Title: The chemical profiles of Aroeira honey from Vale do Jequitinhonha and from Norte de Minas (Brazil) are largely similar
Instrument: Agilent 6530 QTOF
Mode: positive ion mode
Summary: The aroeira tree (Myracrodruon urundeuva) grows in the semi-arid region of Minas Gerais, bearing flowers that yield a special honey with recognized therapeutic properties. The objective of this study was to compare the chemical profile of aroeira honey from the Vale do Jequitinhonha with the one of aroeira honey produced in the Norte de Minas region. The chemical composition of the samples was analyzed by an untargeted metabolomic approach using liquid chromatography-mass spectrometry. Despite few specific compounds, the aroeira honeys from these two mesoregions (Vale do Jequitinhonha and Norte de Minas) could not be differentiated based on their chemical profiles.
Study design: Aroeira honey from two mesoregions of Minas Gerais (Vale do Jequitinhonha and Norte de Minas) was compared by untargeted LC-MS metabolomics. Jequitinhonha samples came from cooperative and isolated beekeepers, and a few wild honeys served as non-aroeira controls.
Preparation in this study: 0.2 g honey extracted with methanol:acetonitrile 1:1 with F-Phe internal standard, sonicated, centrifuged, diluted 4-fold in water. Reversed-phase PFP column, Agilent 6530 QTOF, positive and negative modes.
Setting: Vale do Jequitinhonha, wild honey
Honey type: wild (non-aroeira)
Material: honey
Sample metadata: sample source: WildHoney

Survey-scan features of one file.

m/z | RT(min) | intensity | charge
111.044 | 11.46 | 1.5e3 | -
273.099 | 11.46 | 1.4e3 | -
123.117 | 11.46 | 1.4e3 | -
186.146 | 11.46 | 9.8e2 | -
207.032 | 11.47 | 1.2e3 | -
339.231 | 11.47 | 1.1e3 | -
216.124 | 11.47 | 1.1e3 | -
289.126 | 11.48 | 1.2e3 | -
205.084 | 11.48 | 1.1e3 | -
133.066 | 11.48 | 9.7e2 | -
237.113 | 11.48 | 9.7e2 | -
348.087 | 11.48 | 1.7e3 | -
348.122 | 11.48 | 1.6e3 | -
431.167 | 11.48 | 1.1e3 | -
104.107 | 11.48 | 1.0e3 | -
350.102 | 11.49 | 1.3e3 | -
240.943 | 11.50 | 2.7e3 | -
147.045 | 11.51 | 1.6e3 | -
317.116 | 11.51 | 1.1e3 | -
241.945 | 11.52 | 2.6e3 | -
163.075 | 11.52 | 2.2e3 | -
100.957 | 11.52 | 2.0e3 | -
155.107 | 11.52 | 1.4e3 | -
265.021 | 11.52 | 1.4e3 | -
271.119 | 11.53 | 1.2e3 | -
114.092 | 11.53 | 1.2e3 | -
305.158 | 11.54 | 1.2e3 | -
316.189 | 11.54 | 1.2e3 | -
117.070 | 11.54 | 1.1e3 | -
349.181 | 11.54 | 1.1e3 | -
163.115 | 11.54 | 1.0e3 | -
204.889 | 11.54 | 1.0e3 | -
235.095 | 11.54 | 2.3e3 | -
207.139 | 11.54 | 1.2e3 | -
167.110 | 11.54 | 1.2e3 | -
137.964 | 11.54 | 1.2e3 | -
392.185 | 11.54 | 1.1e3 | -
384.204 | 11.55 | 3.7e3 | 2
355.173 | 11.55 | 3.2e3 | -
149.098 | 11.55 | 1.7e3 | -
171.150 | 11.56 | 3.0e3 | -
247.130 | 11.56 | 2.4e3 | -
225.150 | 11.56 | 1.7e3 | -
321.131 | 11.56 | 1.2e3 | -
745.419 | 11.56 | 1.0e3 | -
139.074 | 11.56 | 1.0e3 | -
441.299 | 11.57 | 1.4e3 | 2
110.071 | 11.57 | 1.2e3 | -
165.094 | 11.57 | 1.2e3 | -
229.064 | 11.57 | 1.2e3 | -
353.303 | 11.57 | 1.1e3 | -
309.128 | 11.57 | 9.7e2 | -
314.139 | 11.57 | 9.6e2 | -
212.092 | 11.58 | 2.5e3 | -
171.102 | 11.58 | 2.4e3 | -
325.038 | 11.58 | 1.8e3 | -
303.147 | 11.58 | 1.7e3 | -
295.114 | 11.58 | 1.5e3 | -
231.053 | 11.58 | 1.5e3 | -
641.215 | 11.58 | 1.4e3 | -
361.150 | 11.58 | 1.3e3 | -
365.111 | 11.58 | 1.2e3 | -
383.156 | 11.58 | 1.1e3 | -
465.140 | 11.58 | 9.8e2 | -
249.042 | 11.59 | 3.4e3 | -
135.081 | 11.59 | 3.1e3 | -
157.123 | 11.59 | 2.6e3 | -
609.261 | 11.59 | 2.5e3 | -
459.130 | 11.59 | 2.1e3 | -
153.022 | 11.59 | 2.0e3 | -
213.080 | 11.59 | 1.7e3 | -
245.033 | 11.59 | 1.6e3 | -
647.233 | 11.59 | 1.6e3 | -
505.211 | 11.59 | 1.6e3 | 1
241.037 | 11.59 | 1.4e3 | -
253.139 | 11.59 | 1.3e3 | -
481.110 | 11.59 | 1.3e3 | -
611.261 | 11.59 | 1.2e3 | -
245.098 | 11.59 | 1.2e3 | -
307.114 | 11.59 | 1.0e3 | -
407.124 | 11.59 | 2.3e3 | -
453.115 | 11.59 | 2.0e3 | -
279.158 | 11.59 | 1.4e3 | -
443.160 | 11.59 | 1.4e3 | -
513.141 | 11.59 | 1.4e3 | -
195.069 | 11.59 | 1.3e3 | -
347.016 | 11.59 | 1.2e3 | -
194.074 | 11.59 | 1.2e3 | -
469.084 | 11.59 | 1.1e3 | -
175.117 | 11.59 | 1.0e3 | -
330.174 | 11.59 | 9.8e2 | -
489.235 | 11.59 | 9.7e2 | -
153.091 | 11.60 | 2.5e3 | -
252.109 | 11.60 | 2.2e3 | -
111.084 | 11.60 | 1.2e3 | -
477.823 | 11.60 | 1.1e3 | -
257.137 | 11.61 | 2.8e3 | -
315.157 | 11.61 | 2.2e3 | -
349.098 | 11.61 | 2.0e3 | -
383.149 | 11.61 | 1.7e3 | -
270.118 | 11.61 | 1.4e3 | -
123.116 | 11.61 | 1.3e3 | -
311.011 | 11.61 | 1.1e3 | -
345.150 | 11.61 | 1.0e3 | -
307.002 | 11.61 | 9.6e2 | -
641.335 | 11.62 | 2.2e3 | -
243.119 | 11.62 | 1.0e3 | -
213.077 | 11.62 | 1.0e3 | -
105.033 | 11.62 | 9.5e2 | -
281.099 | 11.63 | 1.6e3 | -
161.060 | 11.63 | 1.5e3 | -
283.115 | 11.63 | 1.0e3 | -
421.218 | 11.64 | 1.8e3 | -
251.125 | 11.64 | 1.3e3 | -
223.096 | 11.64 | 1.0e3 | -
147.081 | 11.64 | 1.0e3 | -
271.119 | 11.64 | 9.8e2 | -
229.142 | 11.64 | 2.5e3 | -
349.093 | 11.64 | 2.0e3 | -
152.017 | 11.64 | 1.1e3 | -
261.128 | 11.64 | 1.0e3 | -
130.065 | 11.66 | 1.8e3 | -
269.101 | 11.66 | 1.7e3 | -
105.070 | 11.66 | 1.5e3 | -
162.057 | 11.66 | 1.1e3 | -
111.092 | 11.67 | 1.3e3 | -
194.118 | 11.67 | 1.3e3 | -
150.124 | 11.67 | 1.2e3 | -
268.114 | 11.67 | 1.1e3 | -
126.968 | 11.67 | 1.1e3 | -
167.106 | 11.67 | 1.0e3 | -
133.065 | 11.67 | 1.0e3 | -
223.131 | 11.68 | 3.9e3 | -
537.252 | 11.68 | 3.8e3 | 1
195.095 | 11.68 | 2.2e3 | -
133.102 | 11.68 | 1.6e3 | -
217.083 | 11.68 | 1.6e3 | -
111.080 | 11.68 | 1.3e3 | -
122.130 | 11.68 | 1.2e3 | -
227.126 | 11.69 | 3.9e3 | -
393.297 | 11.69 | 2.3e3 | -
261.132 | 11.69 | 1.6e3 | -
181.054 | 11.69 | 1.6e3 | -
149.063 | 11.69 | 1.6e3 | -
287.142 | 11.69 | 1.1e3 | -
138.102 | 11.69 | 1.1e3 | -
382.144 | 11.69 | 1.0e3 | -
361.213 | 11.69 | 9.6e2 | -
330.170 | 11.69 | 9.5e2 | -
348.087 | 11.70 | 1.8e3 | -
124.111 | 11.70 | 1.7e3 | -
181.056 | 11.70 | 1.6e3 | -
532.299 | 11.70 | 1.5e3 | -
368.070 | 11.70 | 1.2e3 | -
281.045 | 11.70 | 1.0e3 | -
317.118 | 11.70 | 1.1e3 | -
406.219 | 11.71 | 3.7e3 | 2
243.120 | 11.71 | 2.1e3 | -
432.190 | 11.71 | 1.6e3 | -
271.117 | 11.71 | 1.2e3 | -
280.149 | 11.71 | 1.2e3 | -
373.183 | 11.72 | 2.1e3 | -
163.074 | 11.72 | 1.3e3 | -
122.134 | 11.72 | 1.0e3 | -
165.091 | 11.72 | 1.0e3 | -
361.220 | 11.73 | 1.1e3 | -
353.098 | 11.73 | 1.0e3 | -
285.136 | 11.73 | 9.8e2 | -
247.131 | 11.75 | 3.0e3 | -
151.038 | 11.75 | 2.0e3 | -
273.174 | 11.75 | 1.5e3 | -
151.075 | 11.75 | 1.3e3 | -
111.011 | 11.75 | 1.1e3 | -
127.074 | 11.75 | 1.1e3 | -
257.140 | 11.75 | 1.1e3 | -
207.139 | 11.75 | 1.0e3 | -
297.240 | 11.75 | 2.4e3 | -
333.157 | 11.76 | 3.6e3 | -
362.194 | 11.76 | 2.0e3 | -
321.135 | 11.76 | 1.2e3 | -
129.103 | 11.77 | 2.0e3 | -
239.090 | 11.77 | 1.5e3 | -
331.174 | 11.77 | 1.5e3 | -
142.124 | 11.77 | 1.4e3 | -
340.212 | 11.77 | 1.4e3 | -
363.113 | 11.77 | 1.0e3 | -
321.128 | 11.78 | 1.5e3 | -
355.176 | 11.78 | 1.4e3 | -
347.161 | 11.78 | 1.1e3 | -
123.081 | 11.78 | 1.1e3 | -
239.126 | 11.78 | 1.0e3 | -
329.171 | 11.79 | 2.0e3 | -
211.090 | 11.79 | 1.9e3 | -
112.956 | 11.79 | 1.5e3 | -
133.101 | 11.79 | 1.4e3 | -
311.109 | 11.79 | 1.3e3 | -
349.106 | 11.79 | 9.9e2 | -
317.118 | 11.79 | 9.7e2 | -
147.081 | 11.79 | 9.6e2 | -
198.126 | 11.80 | 2.0e3 | -
